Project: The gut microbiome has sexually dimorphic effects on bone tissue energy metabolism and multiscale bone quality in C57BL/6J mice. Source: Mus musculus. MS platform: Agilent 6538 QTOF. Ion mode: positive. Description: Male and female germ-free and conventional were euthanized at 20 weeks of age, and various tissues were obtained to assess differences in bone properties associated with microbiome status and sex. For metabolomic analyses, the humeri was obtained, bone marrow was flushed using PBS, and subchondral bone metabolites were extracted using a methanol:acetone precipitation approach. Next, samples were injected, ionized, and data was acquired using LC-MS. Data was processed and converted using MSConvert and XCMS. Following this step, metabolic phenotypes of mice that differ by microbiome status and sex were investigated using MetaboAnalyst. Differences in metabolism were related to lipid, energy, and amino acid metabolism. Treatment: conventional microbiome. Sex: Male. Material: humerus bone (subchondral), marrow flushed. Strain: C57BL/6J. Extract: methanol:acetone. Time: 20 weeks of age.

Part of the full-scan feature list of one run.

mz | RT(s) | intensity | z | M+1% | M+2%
365.293 | 297 | 7.6e4 | 1 | 23 | -
174.143 | 297 | 2.5e4 | - | - | -
485.351 | 297 | 2.1e4 | 1 | 37 | -
442.295 | 297 | 1.3e4 | - | - | -
126.019 | 297 | 1.2e4 | - | - | -
173.199 | 297 | 9.4e3 | - | - | -
148.055 | 297 | 9.2e3 | - | - | -
128.140 | 297 | 9.1e3 | - | - | -
229.149 | 299 | 6.3e4 | - | - | -
214.003 | 299 | 2.7e4 | - | - | -
102.053 | 299 | 2.3e4 | - | - | -
229.976 | 299 | 1.6e4 | - | - | -
130.048 | 299 | 1.4e4 | - | - | -
230.155 | 299 | 8.5e3 | - | - | -
123.088 | 300 | 2.0e5 | - | - | -
137.106 | 300 | 1.2e4 | - | - | -
138.101 | 303 | 1.1e5 | 1 | 10 | -
164.024 | 303 | 3.2e4 | - | - | -
122.068 | 303 | 3.0e4 | - | - | -
357.209 | 303 | 2.1e4 | 1 | 20 | -
179.997 | 303 | 2.0e4 | - | - | -
152.115 | 303 | 1.2e4 | - | - | -
144.045 | 303 | 1.0e4 | - | - | -
139.117 | 303 | 8.6e3 | - | - | -
124.082 | 304 | 1.3e6 | 1 | 8 | -
436.209 | 306 | 1.2e4 | - | - | -
849.434 | 306 | 1.2e4 | 1 | 38 | -
428.227 | 307 | 3.9e4 | 2 | 41 | -
833.464 | 307 | 2.4e4 | 1 | 36 | -
150.012 | 307 | 1.6e4 | - | - | -
165.985 | 307 | 8.6e3 | - | - | -
166.128 | 307 | 7.8e3 | - | - | -
112.895 | 308 | 1.2e4 | - | - | -
310.052 | 308 | 7.7e3 | - | - | -
176.007 | 311 | 1.0e4 | - | - | -
332.034 | 311 | 7.9e3 | - | - | -
160.031 | 312 | 3.3e4 | - | - | -
154.021 | 312 | 7.9e3 | - | - | -
116.069 | 314 | 9.7e4 | 1 | 7 | -
836.531 | 314 | 1.6e4 | 1 | 48 | 29
176.002 | 314 | 9.4e3 | - | - | -
139.100 | 314 | 7.9e3 | - | - | -
138.052 | 315 | 1.7e4 | - | - | -
566.218 | 315 | 8.7e3 | - | - | -
450.237 | 320 | 4.2e4 | 2 | 42 | -
458.228 | 320 | 1.0e4 | 2 | 42 | -
296.044 | 320 | 7.8e3 | - | - | -
877.485 | 322 | 1.4e4 | 1 | 48 | -
158.114 | 323 | 3.6e4 | 1 | 10 | -
207.010 | 323 | 1.1e4 | - | - | -
191.038 | 325 | 3.7e4 | - | - | -
130.048 | 325 | 2.4e4 | - | - | -
144.099 | 326 | 5.2e4 | 1 | 9 | -
156.039 | 329 | 3.8e4 | 1 | 6 | 7
257.141 | 329 | 2.1e4 | 1 | 14 | -
120.907 | 329 | 9.4e3 | - | - | -
140.066 | 330 | 6.2e4 | - | - | -
133.928 | 333 | 2.4e4 | - | - | -
464.308 | 333 | 1.1e4 | - | - | -
466.326 | 333 | 1.0e4 | 1 | 30 | -
118.082 | 334 | 6.2e5 | 1 | 7 | 1
438.289 | 335 | 3.6e4 | 1 | 22 | -
135.923 | 335 | 1.6e4 | - | - | -
921.509 | 335 | 8.7e3 | 1 | 48 | -
480.239 | 335 | 8.0e3 | - | - | -
385.267 | 335 | 7.9e3 | - | - | -
472.247 | 337 | 3.5e4 | 2 | 51 | -
528.302 | 337 | 1.3e4 | 1 | 23 | -
526.282 | 338 | 9.0e4 | 1 | 30 | 14
502.284 | 338 | 2.3e4 | 1 | 28 | -
548.264 | 338 | 1.6e4 | - | - | -
482.314 | 342 | 4.3e4 | 1 | 26 | -
480.300 | 342 | 1.9e4 | 1 | 28 | -
504.297 | 342 | 1.0e4 | 1 | 27 | -
478.282 | 344 | 1.4e4 | 1 | 24 | -
192.097 | 345 | 7.8e3 | - | - | -
454.283 | 346 | 2.3e4 | 1 | 28 | -
502.253 | 349 | 8.0e3 | 2 | 53 | -
494.264 | 350 | 3.5e4 | 2 | 42 | -
627.526 | 350 | 1.3e4 | 1 | 48 | -
909.534 | 352 | 1.1e4 | 1 | 49 | -
878.557 | 353 | 2.7e4 | 1 | 53 | -
854.559 | 356 | 1.9e4 | 1 | 57 | -
449.146 | 356 | 1.1e4 | - | - | -
495.123 | 357 | 2.5e4 | 1 | 22 | -
790.566 | 357 | 1.3e4 | - | - | -
395.097 | 357 | 1.3e4 | - | - | -
489.113 | 357 | 9.7e3 | - | - | -
451.160 | 359 | 1.6e5 | - | - | -
834.589 | 359 | 1.1e5 | 1 | 47 | 21
832.571 | 359 | 6.3e4 | 1 | 46 | -
856.574 | 359 | 1.7e4 | 1 | 49 | -
852.538 | 359 | 1.4e4 | 1 | 59 | -
830.555 | 360 | 1.1e5 | 1 | 47 | -
473.140 | 360 | 1.1e5 | 1 | 20 | 5
452.158 | 360 | 3.2e4 | - | - | -
792.572 | 360 | 1.3e4 | 1 | 60 | -
496.215 | 360 | 1.2e4 | - | - | -
806.556 | 361 | 5.7e5 | 1 | 52 | 25
828.542 | 361 | 8.5e4 | 1 | 47 | -
810.591 | 361 | 5.7e4 | 1 | 43 | 17
804.542 | 361 | 4.9e4 | 1 | 54 | -
792.582 | 361 | 1.6e4 | 1 | 50 | 93
886.502 | 361 | 1.2e4 | - | - | -
844.517 | 361 | 1.0e4 | - | - | -
782.559 | 363 | 2.1e5 | 1 | 46 | -
516.277 | 363 | 3.8e4 | - | - | -
478.320 | 363 | 2.2e4 | 1 | 30 | -
784.574 | 364 | 6.9e4 | 1 | 45 | -
768.583 | 364 | 2.2e4 | 1 | 48 | -
778.526 | 364 | 1.1e4 | - | - | -
786.592 | 365 | 5.9e4 | 1 | 47 | 26
780.546 | 367 | 4.1e4 | 1 | 48 | -
758.560 | 368 | 2.0e5 | 1 | 45 | -
760.572 | 368 | 1.3e5 | 1 | 41 | 11
756.540 | 368 | 2.1e4 | 1 | 48 | -
754.523 | 368 | 9.1e3 | - | - | -
732.542 | 370 | 3.7e4 | 1 | 48 | -
744.582 | 370 | 2.4e4 | - | - | -
746.596 | 370 | 1.8e4 | - | - | -
730.529 | 370 | 8.3e3 | - | - | -
734.557 | 371 | 3.5e4 | 1 | 42 | -
706.524 | 372 | 1.3e4 | 1 | 49 | -
124.082 | 375 | 1.1e6 | - | - | -
174.143 | 375 | 1.4e4 | - | - | -
538.293 | 378 | 2.5e4 | 2 | 55 | -
139.104 | 378 | 8.4e3 | - | - | -
137.962 | 382 | 7.7e3 | - | - | -
560.300 | 390 | 3.0e4 | 2 | 50 | -
111.940 | 394 | 9.3e3 | - | - | -
126.961 | 399 | 1.2e4 | - | - | -
124.963 | 401 | 2.4e4 | - | - | -
703.569 | 402 | 2.1e4 | - | - | -
308.096 | 402 | 1.7e4 | - | - | -
582.814 | 402 | 1.3e4 | 2 | 51 | -
111.943 | 404 | 9.8e3 | - | - | -
278.074 | 405 | 2.7e4 | 1 | 13 | -
131.927 | 409 | 3.0e4 | - | - | -
100.953 | 412 | 4.6e4 | - | - | -
480.338 | 413 | 1.6e4 | - | - | -
568.330 | 416 | 2.9e5 | 1 | 33 | -
590.311 | 416 | 8.5e4 | 1 | 32 | 11
570.346 | 416 | 3.8e4 | 1 | 25 | 17
604.326 | 416 | 1.7e4 | 2 | 62 | -
240.095 | 416 | 1.0e4 | - | - | -
311.628 | 416 | 8.9e3 | - | - | -
606.294 | 416 | 8.2e3 | - | - | -
524.361 | 417 | 2.1e5 | 1 | 29 | 6
544.330 | 417 | 9.1e4 | 1 | 30 | -
546.344 | 417 | 7.6e4 | 1 | 24 | -
566.317 | 417 | 2.0e4 | 1 | 33 | -
184.070 | 417 | 1.2e4 | - | - | -
522.348 | 419 | 1.0e5 | 1 | 29 | -
281.658 | 419 | 7.7e3 | - | - | -
510.352 | 420 | 1.1e4 | - | - | -
496.331 | 421 | 7.0e5 | 1 | 26 | 4
518.318 | 421 | 1.9e5 | 1 | 29 | -
520.331 | 421 | 1.2e5 | 1 | 28 | -
104.104 | 421 | 9.6e4 | 1 | 6 | -
312.021 | 421 | 3.8e4 | 1 | 9 | -
542.311 | 421 | 3.2e4 | 1 | 30 | -
534.291 | 421 | 1.9e4 | - | - | -
314.027 | 421 | 1.5e4 | - | - | -
586.228 | 421 | 8.3e3 | - | - | -
239.234 | 421 | 8.2e3 | - | - | -
316.021 | 421 | 7.8e3 | - | - | -
267.642 | 423 | 3.8e4 | 2 | 23 | -
596.257 | 423 | 9.9e3 | - | - | -
494.319 | 424 | 2.2e4 | - | - | -
510.383 | 425 | 1.1e4 | - | - | -
508.366 | 427 | 3.5e4 | 1 | 28 | -
626.342 | 427 | 1.1e4 | - | - | -
468.303 | 427 | 1.1e4 | - | - | -
530.351 | 427 | 7.9e3 | - | - | -
220.100 | 428 | 2.9e4 | 1 | 13 | -
154.129 | 428 | 1.3e4 | - | - | -
198.121 | 428 | 1.0e4 | - | - | -
111.940 | 428 | 9.7e3 | - | - | -
482.353 | 429 | 6.2e4 | 1 | 24 | -
118.907 | 429 | 1.2e4 | - | - | -
260.650 | 429 | 1.1e4 | - | - | -
506.353 | 429 | 1.0e4 | - | - | -
236.076 | 429 | 8.5e3 | - | - | -
504.336 | 431 | 1.5e4 | - | - | -
118.915 | 436 | 9.0e3 | - | - | -
648.352 | 439 | 7.9e3 | 2 | 68 | -
138.101 | 447 | 3.2e4 | - | - | -
230.884 | 455 | 9.3e3 | - | - | -
214.915 | 459 | 1.2e4 | - | - | -
110.067 | 461 | 3.6e4 | - | - | -
188.914 | 461 | 1.5e4 | - | - | -
101.948 | 465 | 5.7e4 | - | - | -
118.915 | 465 | 7.9e3 | - | - | -
138.097 | 466 | 3.1e4 | - | - | -
241.125 | 468 | 1.2e4 | - | - | -
109.073 | 477 | 1.4e4 | - | - | -
120.933 | 477 | 1.4e4 | - | - | -
245.013 | 477 | 9.1e3 | - | - | -
238.997 | 481 | 1.7e4 | - | - | -
109.940 | 488 | 8.3e4 | - | - | -
122.961 | 506 | 8.2e4 | - | - | -
113.961 | 511 | 1.2e4 | - | - | -
112.954 | 514 | 8.4e3 | - | - | -
104.104 | 555 | 1.4e5 | 1 | 6 | -
258.107 | 555 | 4.7e4 | 1 | 12 | -
280.090 | 555 | 3.3e4 | 1 | 13 | -
118.919 | 556 | 1.1e4 | - | - | -
184.070 | 556 | 8.1e3 | - | - | -
138.101 | 605 | 1.7e4 | - | - | -
136.927 | 617 | 1.0e4 | - | - | -
156.887 | 632 | 8.3e3 | - | - | -
138.097 | 642 | 1.6e4 | - | - | -
138.101 | 684 | 1.4e4 | 1 | 13 | -
138.097 | 758 | 1.2e4 | - | - | -
138.101 | 774 | 9.1e3 | - | - | -
124.086 | 894 | 8.3e4 | - | - | -
138.097 | 897 | 7.7e3 | - | - | -
194.932 | 1029 | 9.6e3 | - | - | -
106.001 | 1059 | 7.0e4 | - | - | -
124.082 | 1067 | 3.3e4 | - | - | -
113.006 | 1083 | 1.0e4 | - | - | -
120.964 | 1109 | 8.3e3 | 1 | 17 | -
104.005 | 1119 | 3.0e4 | - | - | -
131.927 | 1119 | 8.3e3 | - | - | -
140.956 | 1120 | 9.0e3 | - | - | -
120.968 | 1121 | 8.2e3 | - | - | -
112.954 | 1124 | 1.5e4 | - | - | -
131.999 | 1130 | 2.2e4 | 1 | 7 | -
109.940 | 1132 | 1.2e5 | - | - | -
122.961 | 1134 | 1.1e5 | - | - | -
115.956 | 1134 | 9.1e3 | 1 | 13 | -
113.961 | 1139 | 1.6e4 | - | - | -
107.947 | 1141 | 9.5e3 | - | - | -
100.928 | 1145 | 9.6e3 | - | - | -
123.962 | 1160 | 8.9e3 | - | - | -
141.953 | 1161 | 1.0e4 | - | - | -
141.957 | 1162 | 9.9e3 | - | - | -
100.953 | 1179 | 9.1e3 | - | - | -
124.086 | 1243 | 1.7e4 | - | - | -
164.925 | 1315 | 8.2e3 | - | - | -
107.965 | 1326 | 4.9e4 | - | - | -
147.087 | 1328 | 1.1e4 | - | - | -
124.082 | 1331 | 1.7e6 | 1 | 7 | -
138.097 | 1333 | 2.0e5 | - | - | -
437.183 | 1333 | 8.5e3 | 1 | 33 | -
152.115 | 1334 | 2.7e4 | 1 | 13 | -
166.128 | 1334 | 2.0e4 | 1 | 14 | -
217.097 | 1334 | 1.2e4 | - | - | -
118.120 | 1335 | 1.2e4 | - | - | -
437.190 | 1337 | 1.0e4 | - | - | -
139.104 | 1341 | 1.3e4 | - | - | -
184.883 | 1345 | 7.7e3 | - | - | -
284.326 | 1353 | 1.6e4 | - | - | -
243.936 | 1354 | 1.2e4 | - | - | -
216.918 | 1360 | 2.7e4 | - | - | -
137.106 | 1360 | 1.7e4 | - | - | -
217.103 | 1361 | 1.1e4 | - | - | -
137.106 | 1368 | 1.9e4 | - | - | -
200.950 | 1371 | 1.3e4 | - | - | -
138.097 | 1372 | 6.6e4 | - | - | -
420.882 | 1375 | 9.0e3 | - | - | -
218.915 | 1380 | 8.7e3 | - | - | -
692.827 | 1382 | 8.4e3 | - | - | -
138.097 | 1398 | 5.1e4 | - | - | -
540.878 | 1399 | 8.5e3 | - | - | -
336.925 | 1402 | 7.7e3 | - | - | -
608.866 | 1406 | 1.1e4 | - | - | -
138.101 | 1407 | 5.0e4 | 1 | 12 | -
702.850 | 1412 | 1.5e4 | - | - | -
624.837 | 1412 | 7.9e3 | - | - | -
138.097 | 1418 | 4.4e4 | - | - | -
138.101 | 1424 | 4.0e4 | - | - | -
137.106 | 1443 | 1.2e4 | - | - | -
217.097 | 1443 | 8.1e3 | - | - | -
702.850 | 1448 | 1.0e4 | - | - | -
702.850 | 1485 | 8.1e3 | - | - | -
